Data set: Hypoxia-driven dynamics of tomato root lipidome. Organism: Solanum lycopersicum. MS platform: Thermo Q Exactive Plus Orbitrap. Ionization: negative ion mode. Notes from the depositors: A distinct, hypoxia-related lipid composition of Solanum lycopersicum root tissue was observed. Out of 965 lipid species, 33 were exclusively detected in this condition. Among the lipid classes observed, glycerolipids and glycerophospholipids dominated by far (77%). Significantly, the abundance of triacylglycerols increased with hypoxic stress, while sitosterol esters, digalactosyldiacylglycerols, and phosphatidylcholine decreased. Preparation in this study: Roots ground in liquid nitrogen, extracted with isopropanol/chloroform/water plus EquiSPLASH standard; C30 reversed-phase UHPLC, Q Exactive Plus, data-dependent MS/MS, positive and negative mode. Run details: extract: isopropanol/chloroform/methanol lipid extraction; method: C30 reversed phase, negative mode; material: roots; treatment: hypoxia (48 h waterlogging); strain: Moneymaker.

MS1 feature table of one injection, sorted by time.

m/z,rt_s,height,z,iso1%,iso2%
130.9277,251,2.5e5,-,-,-
144.9783,251,8.6e4,-,-,-
144.9165,251,8.3e4,-,-,-
193.9306,251,6.7e4,-,-,-
257.9085,254,3.2e5,-,-,-
117.9177,255,3.9e5,-,-,-
131.9144,255,3.5e5,-,-,-
656.9116,255,1.0e5,-,-,-
148.9379,255,7.7e4,-,-,-
418.8762,256,1.3e5,-,-,-
101.9227,256,1.1e5,-,-,-
544.9310,256,1.1e5,-,-,-
115.8793,256,9.1e4,-,-,-
660.9057,256,7.9e4,1,35,48
112.9457,256,7.3e4,-,-,-
113.9875,256,2.0e5,-,-,-
542.9340,256,9.3e4,-,-,-
658.9087,257,1.2e5,-,-,-
144.9175,257,7.1e4,-,-,-
115.9153,257,8.7e4,-,-,-
568.3620,258,1.3e5,1,40,-
117.9349,258,5.7e5,-,-,-
213.9181,259,1.0e5,-,-,-
644.8564,260,8.5e4,-,-,-
144.9275,261,8.8e4,-,-,-
100.9245,262,3.7e5,-,-,-
131.9144,262,2.8e5,-,-,-
101.9400,262,2.2e5,-,-,-
115.9154,262,8.9e4,-,-,-
144.9165,262,8.9e4,-,-,-
642.8595,262,8.6e4,-,-,-
546.9280,262,7.6e4,-,-,-
144.9283,266,8.8e4,-,-,-
398.1401,266,1.2e5,1,26,-
144.9163,266,9.4e4,-,-,-
115.9596,266,9.2e4,-,-,-
144.9784,266,8.3e4,-,-,-
115.9151,268,9.1e4,-,-,-
121.0281,268,4.2e5,-,-,-
480.3096,268,1.4e5,-,-,-
131.0338,268,1.1e5,-,-,-
113.0230,268,1.0e5,-,-,-
251.0408,268,8.1e4,-,-,-
115.9154,268,8.0e4,-,-,-
113.9249,269,6.0e5,-,-,-
100.9245,269,3.8e5,-,-,-
113.9875,270,2.1e5,-,-,-
117.9350,271,5.2e5,-,-,-
144.9794,273,7.6e4,1,14,-
131.9144,273,3.2e5,-,-,-
285.2436,273,8.4e4,-,-,-
113.9875,275,2.7e5,-,-,-
115.9153,276,9.3e4,-,-,-
144.8662,276,8.4e4,-,-,-
113.0238,276,9.0e4,-,-,-
115.9607,276,7.9e4,-,-,-
133.9223,277,5.6e5,-,-,-
144.9163,277,7.5e4,-,-,-
113.0227,278,1.2e5,-,-,-
112.9799,278,1.0e5,-,-,-
158.9672,278,9.3e4,-,-,-
158.9897,278,8.4e4,-,-,-
117.9177,281,4.2e5,-,-,-
129.0544,281,1.0e5,-,-,-
539.1350,282,2.2e5,-,-,-
158.9675,282,1.6e5,-,-,-
115.8792,282,1.0e5,-,-,-
112.9874,282,8.4e4,-,-,-
159.0401,285,1.1e5,-,-,-
100.9245,285,2.5e5,-,-,-
112.9461,285,9.5e4,-,-,-
538.1332,286,5.2e5,-,-,-
265.1443,286,1.8e5,-,-,-
133.9223,287,5.4e5,-,-,-
117.9177,287,4.1e5,-,-,-
580.9077,287,1.6e5,1,25,79
578.9107,287,1.3e5,-,-,-
115.8781,287,7.8e4,-,-,-
113.0228,288,1.3e5,-,-,-
112.9801,288,9.9e4,-,-,-
115.9152,288,9.7e4,-,-,-
121.0281,289,2.8e5,-,-,-
256.9063,290,2.1e5,-,-,-
386.1404,290,1.6e5,-,-,-
112.9462,290,9.3e4,-,-,-
341.1426,291,1.9e5,1,19,-
115.8786,291,1.0e5,-,-,-
134.9206,292,1.7e5,-,-,-
115.9153,292,9.9e4,-,-,-
349.2419,294,5.9e5,1,20,7
136.8904,294,2.2e5,-,-,-
117.9177,295,4.5e5,-,-,-
102.9305,295,1.3e5,-,-,-
414.1272,295,1.0e5,-,-,-
135.8936,295,8.4e4,-,-,-
408.3350,295,7.3e4,-,-,-
429.1947,295,7.1e4,-,-,-
422.1617,296,1.5e5,-,-,-
115.9594,296,1.0e5,1,13,-
261.9141,296,7.4e4,-,-,-
377.1638,297,2.7e5,1,22,-
610.9174,297,1.1e5,-,-,-
427.1634,297,9.1e4,1,30,-
559.4732,297,8.8e4,1,34,-
220.8770,297,6.7e4,-,-,-
101.9323,297,4.8e5,-,-,-
325.2385,297,4.7e5,1,28,-
658.3908,297,3.8e5,1,46,13
114.9327,297,3.6e5,-,-,-
130.9277,297,2.7e5,-,-,-
146.9223,297,2.1e5,-,-,-
395.1531,297,1.1e5,-,-,-
115.8799,297,8.9e4,-,-,-
158.9687,298,1.8e5,-,-,-
540.1352,299,7.8e4,-,-,-
117.9177,299,4.7e5,-,-,-
100.9245,299,3.1e5,-,-,-
606.9235,299,3.1e5,1,19,62
604.9264,299,2.5e5,-,-,-
147.9200,299,1.6e5,-,-,-
426.1605,299,1.6e5,-,-,-
248.9603,299,1.4e5,-,-,-
117.9238,299,1.2e5,-,-,-
112.9450,299,1.2e5,-,-,-
602.9293,299,1.0e5,1,18,-
112.9801,299,9.6e4,-,-,-
113.0228,300,1.3e5,-,-,-
190.9275,300,9.6e4,-,-,-
118.9314,300,7.2e4,-,-,-
113.0240,302,7.2e4,-,-,-
112.9459,302,8.9e4,-,-,-
144.9282,304,8.9e4,-,-,-
112.9800,305,7.7e4,-,-,-
386.1404,305,1.4e5,1,22,-
113.0229,305,1.1e5,-,-,-
144.9783,305,8.6e4,-,-,-
115.9597,305,8.6e4,-,-,-
144.9162,305,8.3e4,-,-,-
115.9154,308,1.0e5,-,-,-
144.9163,308,9.3e4,-,-,-
722.8983,309,1.2e5,-,-,-
100.9245,310,3.4e5,-,-,-
144.8652,310,8.1e4,-,-,-
113.9249,311,6.1e5,-,-,-
117.9350,311,6.0e5,-,-,-
718.9041,311,1.5e5,-,-,-
724.8954,311,6.7e4,-,-,-
101.9400,311,2.0e5,-,-,-
190.9204,311,1.8e5,1,21,-
720.9010,311,1.8e5,1,39,-
144.9283,311,9.3e4,-,-,-
144.9791,313,8.8e4,-,-,-
113.0233,313,8.1e4,-,-,-
115.9601,313,7.5e4,-,-,-
117.9177,314,3.8e5,-,-,-
115.9152,315,8.6e4,-,-,-
117.9177,316,3.6e5,-,-,-
112.9454,316,6.9e4,-,-,-
100.9245,317,3.1e5,-,-,-
130.9277,317,2.0e5,-,-,-
144.9167,317,9.3e4,-,-,-
144.8659,317,8.5e4,-,-,-
131.9144,318,3.0e5,-,-,-
706.8490,318,1.2e5,1,37,85
704.8520,318,1.0e5,-,-,-
112.9802,320,7.0e4,-,-,-
113.0229,322,9.6e4,-,-,-
115.9603,322,8.1e4,-,-,-
144.9793,322,8.1e4,-,-,-
113.9249,323,6.0e5,-,-,-
133.9223,323,4.8e5,-,-,-
117.9177,323,3.6e5,-,-,-
114.9327,323,3.2e5,-,-,-
131.9144,323,2.8e5,-,-,-
115.9158,323,8.7e4,-,-,-
301.9040,327,7.9e4,-,-,-
117.9177,327,3.3e5,-,-,-
113.9875,327,2.5e5,-,-,-
304.8985,327,1.7e5,-,-,-
146.9223,327,1.5e5,-,-,-
115.9151,327,9.5e4,-,-,-
244.8486,328,8.3e4,-,-,-
113.9249,328,6.1e5,-,-,-
146.9302,328,7.0e4,-,-,-
131.9144,329,2.8e5,-,-,-
210.9159,329,8.4e4,-,-,-
293.8698,329,7.1e4,-,-,-
117.9350,329,5.9e5,-,-,-
113.9249,330,5.9e5,-,-,-
117.9177,332,3.2e5,-,-,-
115.8787,332,8.3e4,-,-,-
112.9455,332,6.7e4,-,-,-
117.9350,334,4.8e5,-,-,-
130.9277,335,2.0e5,-,-,-
113.9249,336,5.7e5,-,-,-
117.9177,336,4.0e5,-,-,-
113.0230,337,1.1e5,-,-,-
112.9803,337,7.2e4,-,-,-
117.9350,338,5.6e5,-,-,-
100.9245,338,3.3e5,-,-,-
